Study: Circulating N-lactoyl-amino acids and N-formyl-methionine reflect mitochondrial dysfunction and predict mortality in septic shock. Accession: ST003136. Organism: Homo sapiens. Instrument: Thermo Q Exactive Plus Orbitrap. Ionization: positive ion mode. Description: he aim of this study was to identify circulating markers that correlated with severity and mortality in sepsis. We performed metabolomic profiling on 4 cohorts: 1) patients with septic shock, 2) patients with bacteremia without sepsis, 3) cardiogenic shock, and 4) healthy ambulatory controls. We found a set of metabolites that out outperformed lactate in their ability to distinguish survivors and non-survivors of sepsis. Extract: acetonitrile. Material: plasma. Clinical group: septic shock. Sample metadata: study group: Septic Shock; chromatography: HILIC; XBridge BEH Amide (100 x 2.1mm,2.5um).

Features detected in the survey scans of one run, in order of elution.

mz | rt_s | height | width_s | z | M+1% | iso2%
149.071 | 113 | 8.8e4 | 17 | - | - | -
144.982 | 113 | 8.7e4 | 24 | - | - | -
369.351 | 113 | 8.3e4 | 17 | - | - | -
330.246 | 113 | 6.9e4 | 14 | - | - | -
605.237 | 113 | 5.5e4 | 14 | - | - | -
835.665 | 113 | 5.3e4 | 13 | - | - | -
434.311 | 113 | 4.7e4 | 6 | - | - | -
114.091 | 114 | 7.6e5 | 34 | - | - | -
246.068 | 114 | 7.5e5 | 12 | - | - | -
267.052 | 114 | 5.8e5 | 12 | - | - | -
303.123 | 114 | 4.0e5 | 11 | - | - | -
192.159 | 114 | 3.2e5 | 12 | - | - | -
176.090 | 114 | 1.4e5 | 17 | - | - | -
70.029 | 114 | 1.4e5 | 10 | - | - | -
139.087 | 114 | 1.1e5 | 18 | - | - | -
511.115 | 114 | 9.0e4 | 7 | - | - | -
115.050 | 114 | 6.5e4 | 35 | - | - | -
373.274 | 114 | 6.0e4 | 8 | - | - | -
263.061 | 114 | 5.6e4 | 31 | - | - | -
940.815 | 114 | 4.6e4 | 17 | - | - | -
178.090 | 115 | 4.4e5 | 13 | - | - | -
190.090 | 115 | 1.5e5 | 12 | - | - | -
283.026 | 115 | 1.0e5 | 11 | - | - | -
261.149 | 115 | 8.3e4 | 18 | - | - | -
172.072 | 115 | 7.8e4 | 85 | - | - | -
129.139 | 115 | 6.8e4 | 7 | - | - | -
296.186 | 115 | 5.2e4 | 13 | - | - | -
199.144 | 115 | 5.1e4 | 10 | - | - | -
924.800 | 115 | 4.8e4 | 11 | - | - | -
900.799 | 116 | 2.3e5 | 35 | 1 | 55 | -
154.086 | 116 | 2.0e5 | 13 | - | - | -
132.044 | 116 | 8.5e4 | 23 | - | - | -
161.018 | 116 | 5.9e4 | 8 | - | - | -
833.650 | 116 | 5.8e4 | 13 | - | - | -
313.154 | 116 | 5.2e4 | 6 | - | - | -
175.087 | 117 | 1.1e6 | 19 | - | - | -
300.202 | 117 | 1.0e6 | 13 | 1 | 14 | -
283.175 | 117 | 3.9e5 | 14 | - | - | -
389.257 | 117 | 2.6e5 | 15 | - | - | -
158.060 | 117 | 1.6e5 | 25 | - | - | -
